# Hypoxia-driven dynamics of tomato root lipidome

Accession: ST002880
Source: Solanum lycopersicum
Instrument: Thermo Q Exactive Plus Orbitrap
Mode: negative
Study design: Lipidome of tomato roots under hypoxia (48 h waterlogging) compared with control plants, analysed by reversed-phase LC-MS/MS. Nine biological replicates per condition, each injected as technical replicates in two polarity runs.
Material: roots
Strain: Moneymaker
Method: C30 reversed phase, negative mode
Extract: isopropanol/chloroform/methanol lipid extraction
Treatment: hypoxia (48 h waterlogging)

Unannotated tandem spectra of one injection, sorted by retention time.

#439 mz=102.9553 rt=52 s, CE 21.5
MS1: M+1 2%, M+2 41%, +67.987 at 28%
strong (>30%): 74.960 102.955
medium (5-30%): 57.033 82.898

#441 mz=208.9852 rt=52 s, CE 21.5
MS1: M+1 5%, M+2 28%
strong (>30%): 92.926 208.985
medium (5-30%): 71.098 111.007 142.997 173.008

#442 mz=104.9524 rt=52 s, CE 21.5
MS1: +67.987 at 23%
strong (>30%): 70.080 76.957 104.952
medium (5-30%): 70.076

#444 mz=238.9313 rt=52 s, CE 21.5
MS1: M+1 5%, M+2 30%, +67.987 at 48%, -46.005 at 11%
strong (>30%): 102.955
medium (5-30%): 112.984

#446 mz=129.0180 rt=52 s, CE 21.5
strong (>30%): 57.033 67.017 85.028 129.018
medium (5-30%): 51.906 55.017 60.983 68.997 99.008

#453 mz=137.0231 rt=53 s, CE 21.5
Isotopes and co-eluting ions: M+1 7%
strong (>30%): 137.023
weak (<5%): 93.033 93.044

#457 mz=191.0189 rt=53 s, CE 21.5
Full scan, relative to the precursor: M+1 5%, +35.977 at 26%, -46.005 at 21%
strong (>30%): 129.018
medium (5-30%): 57.033 85.028 99.007 191.019

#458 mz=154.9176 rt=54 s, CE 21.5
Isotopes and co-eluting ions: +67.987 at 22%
strong (>30%): 96.959
medium (5-30%): 154.918

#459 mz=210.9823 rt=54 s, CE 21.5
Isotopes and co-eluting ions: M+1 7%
strong (>30%): 92.926 94.924 210.982
medium (5-30%): 111.007 142.997 167.107 173.008 179.034 181.049

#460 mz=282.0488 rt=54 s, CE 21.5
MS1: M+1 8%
strong (>30%): 282.049
weak (<5%): 92.926 142.997 163.003 164.007

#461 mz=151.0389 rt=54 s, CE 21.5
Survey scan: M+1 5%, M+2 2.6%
strong (>30%): 92.926 149.023 151.039
medium (5-30%): 121.028
weak (<5%): 107.049

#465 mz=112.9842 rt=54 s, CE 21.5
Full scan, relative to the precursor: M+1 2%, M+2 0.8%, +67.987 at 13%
strong (>30%): 68.994
medium (5-30%): 71.051 71.055 84.989 112.984

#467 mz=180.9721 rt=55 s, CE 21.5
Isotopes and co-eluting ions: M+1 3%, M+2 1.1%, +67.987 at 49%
strong (>30%): 112.984
medium (5-30%): 96.959 149.023

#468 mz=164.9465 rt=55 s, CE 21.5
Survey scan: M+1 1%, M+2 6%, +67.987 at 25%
strong (>30%): 96.959

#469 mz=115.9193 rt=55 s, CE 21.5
strong (>30%): 115.919
medium (5-30%): 99.924
weak (<5%): 70.599

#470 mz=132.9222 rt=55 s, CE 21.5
strong (>30%): 115.919
medium (5-30%): 100.932 132.922

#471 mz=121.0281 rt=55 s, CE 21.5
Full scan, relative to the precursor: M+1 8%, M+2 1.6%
strong (>30%): 121.028
weak (<5%): 108.020

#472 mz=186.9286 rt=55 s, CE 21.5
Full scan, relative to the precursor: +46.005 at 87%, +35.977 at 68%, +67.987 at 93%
strong (>30%): 125.096 186.929
medium (5-30%): 102.955 118.941 158.933
weak (<5%): 70.036 129.054 169.086

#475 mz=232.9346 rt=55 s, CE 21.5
strong (>30%): 96.959 99.007 111.007 129.018 164.946 186.929
medium (5-30%): 57.033 59.012 59.049 71.012 72.992 83.012 85.028 96.921 101.023 103.039 115.002 117.054 142.997 145.013 161.044 173.008

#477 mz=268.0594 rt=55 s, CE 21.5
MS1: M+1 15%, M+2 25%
strong (>30%): 92.927 172.024 232.082 268.059
medium (5-30%): 61.987 94.924 110.023 112.003 124.002 129.018 150.886 152.883 154.014 155.892 172.061 199.882 208.845 210.842
weak (<5%): 79.980 236.065

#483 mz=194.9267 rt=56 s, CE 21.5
strong (>30%): 96.959
medium (5-30%): 194.927

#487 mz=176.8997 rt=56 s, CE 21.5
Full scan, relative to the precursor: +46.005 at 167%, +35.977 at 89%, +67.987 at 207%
strong (>30%): 176.900
medium (5-30%): 96.959
weak (<5%): 57.033 59.048 92.926 162.031 170.902

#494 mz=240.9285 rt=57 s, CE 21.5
strong (>30%): 129.018 173.008 191.019
medium (5-30%): 70.000 85.028 96.959 98.954 99.007 104.952 142.997 205.035 208.985
weak (<5%): 57.033 112.985

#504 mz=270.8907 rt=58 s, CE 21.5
strong (>30%): 186.928
medium (5-30%): 129.018 202.903 233.066

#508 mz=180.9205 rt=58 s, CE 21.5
strong (>30%): 112.984
medium (5-30%): 96.959 149.023

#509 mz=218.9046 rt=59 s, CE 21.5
strong (>30%): 96.959 98.954 99.007 129.018 173.008 218.904
medium (5-30%): 57.033 73.028 85.028 98.963 111.007 112.987 142.998
weak (<5%): 71.012 83.012

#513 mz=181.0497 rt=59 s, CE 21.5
strong (>30%): 112.984
medium (5-30%): 96.959 149.023 181.050

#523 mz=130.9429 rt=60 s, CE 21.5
strong (>30%): 100.932 115.919
medium (5-30%): 85.064 87.044 99.924 113.925
weak (<5%): 116.920 130.943

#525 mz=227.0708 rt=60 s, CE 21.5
strong (>30%): 227.071
medium (5-30%): 99.007 111.007 121.028 129.018 158.977 173.008 183.138
weak (<5%): 57.033 72.992 85.028 93.033 112.986 115.919 139.111 159.101 165.127 180.911 183.102 191.019 208.985 209.117

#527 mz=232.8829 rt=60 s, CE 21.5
strong (>30%): 96.959 164.946 186.929
medium (5-30%): 57.033 99.007 111.007 115.002 129.018 145.013
weak (<5%): 72.992 85.028 103.038

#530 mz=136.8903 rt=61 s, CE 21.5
strong (>30%): 136.890
weak (<5%): 93.033

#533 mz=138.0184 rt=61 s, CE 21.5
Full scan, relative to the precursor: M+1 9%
strong (>30%): 138.018
medium (5-30%): 108.020
weak (<5%): 109.024

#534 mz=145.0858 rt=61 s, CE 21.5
strong (>30%): 100.932 115.919 145.086
medium (5-30%): 99.080 101.932 116.919
weak (<5%): 99.924 116.927

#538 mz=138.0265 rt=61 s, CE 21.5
strong (>30%): 138.027
medium (5-30%): 108.020
weak (<5%): 109.024

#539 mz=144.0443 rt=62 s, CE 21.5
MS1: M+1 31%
strong (>30%): 100.932 115.919 144.044
medium (5-30%): 99.080

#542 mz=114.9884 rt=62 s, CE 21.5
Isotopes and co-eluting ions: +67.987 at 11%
strong (>30%): 99.924
medium (5-30%): 68.994 71.012 97.930
weak (<5%): 71.049

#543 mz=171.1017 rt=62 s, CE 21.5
strong (>30%): 102.955 127.075 171.102
medium (5-30%): 83.012 96.959 127.111 134.893 136.891
weak (<5%): 112.003 115.919 134.864 135.893 136.862 142.014 153.091

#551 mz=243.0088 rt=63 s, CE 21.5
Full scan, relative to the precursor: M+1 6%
strong (>30%): 129.018 173.008 174.955 191.019 205.035 210.982 225.112
medium (5-30%): 59.012 85.028 98.954 99.007 111.008 112.987 115.919 116.927 121.028 129.091 142.997 199.133 211.132 225.149 243.011

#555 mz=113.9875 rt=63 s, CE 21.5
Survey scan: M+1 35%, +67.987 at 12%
strong (>30%): 68.994 69.882 69.998 97.930
medium (5-30%): 97.962 113.988

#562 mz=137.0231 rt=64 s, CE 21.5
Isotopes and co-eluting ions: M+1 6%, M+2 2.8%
strong (>30%): 137.023
weak (<5%): 93.033 99.924 108.020

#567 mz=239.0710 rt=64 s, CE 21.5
strong (>30%): 239.071
medium (5-30%): 93.033 96.959 195.138
weak (<5%): 83.012 117.033 151.112 171.102

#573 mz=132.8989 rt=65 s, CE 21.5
strong (>30%): 115.919
medium (5-30%): 132.899
weak (<5%): 100.932

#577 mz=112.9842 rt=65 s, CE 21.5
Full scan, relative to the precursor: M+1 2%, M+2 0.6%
strong (>30%): 68.994
medium (5-30%): 112.984

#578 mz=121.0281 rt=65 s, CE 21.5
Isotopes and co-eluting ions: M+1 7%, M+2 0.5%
strong (>30%): 121.028
weak (<5%): 71.053

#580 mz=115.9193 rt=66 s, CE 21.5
strong (>30%): 115.919
medium (5-30%): 99.924

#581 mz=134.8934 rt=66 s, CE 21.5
strong (>30%): 134.893
weak (<5%): 75.007 99.924 117.918

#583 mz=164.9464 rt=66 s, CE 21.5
strong (>30%): 96.959

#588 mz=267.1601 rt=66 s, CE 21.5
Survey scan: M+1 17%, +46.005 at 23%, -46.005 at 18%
strong (>30%): 141.091 223.170 267.163
medium (5-30%): 59.012 101.059 115.919
weak (<5%): 70.912 187.941 198.884 199.882 210.089 221.082 235.061 239.165 249.149

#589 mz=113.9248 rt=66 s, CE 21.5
strong (>30%): 68.994 113.925
medium (5-30%): 69.998 97.930

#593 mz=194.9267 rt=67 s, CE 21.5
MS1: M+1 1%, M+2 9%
strong (>30%): 96.959
medium (5-30%): 194.927

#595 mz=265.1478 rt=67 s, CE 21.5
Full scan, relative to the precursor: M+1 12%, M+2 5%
strong (>30%): 265.148
weak (<5%): 96.958

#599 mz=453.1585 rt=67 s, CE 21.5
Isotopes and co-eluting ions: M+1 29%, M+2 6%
strong (>30%): 115.919 158.974
medium (5-30%): 70.014 100.932
weak (<5%): 70.010

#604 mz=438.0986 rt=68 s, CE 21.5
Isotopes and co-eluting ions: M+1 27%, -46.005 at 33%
strong (>30%): 115.919 144.922 393.101
medium (5-30%): 70.066 99.924 100.932 116.927 171.946 320.070 358.088

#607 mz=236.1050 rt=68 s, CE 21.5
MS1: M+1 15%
strong (>30%): 236.105
weak (<5%): 192.116 218.094

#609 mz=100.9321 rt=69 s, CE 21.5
strong (>30%): 100.932
weak (<5%): 75.039 94.913

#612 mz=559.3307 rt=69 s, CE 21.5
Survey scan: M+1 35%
strong (>30%): 265.148

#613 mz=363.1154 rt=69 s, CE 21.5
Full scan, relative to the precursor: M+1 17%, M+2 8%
strong (>30%): 96.959
medium (5-30%): 265.148

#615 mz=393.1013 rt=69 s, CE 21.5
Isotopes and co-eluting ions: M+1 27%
strong (>30%): 393.101
medium (5-30%): 171.946
weak (<5%): 96.958 98.954 99.924 100.925 100.932 115.920 116.927 117.927 156.921 172.953 320.073 336.031 337.045 375.090

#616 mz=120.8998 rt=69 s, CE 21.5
strong (>30%): 121.028
weak (<5%): 120.900 120.988 121.072

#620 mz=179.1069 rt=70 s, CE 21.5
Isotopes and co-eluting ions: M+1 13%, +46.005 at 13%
strong (>30%): 179.107
weak (<5%): 115.919

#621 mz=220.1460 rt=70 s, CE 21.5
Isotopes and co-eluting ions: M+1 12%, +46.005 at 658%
strong (>30%): 220.146
weak (<5%): 134.036 177.091 207.138

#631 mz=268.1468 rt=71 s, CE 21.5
strong (>30%): 268.146
medium (5-30%): 224.173
weak (<5%): 58.069 59.012 63.975 98.954 101.059 102.134 115.919 141.090 142.094 163.886 199.882 211.090 222.157 223.133 250.151

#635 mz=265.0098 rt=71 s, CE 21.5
strong (>30%): 69.970 96.958
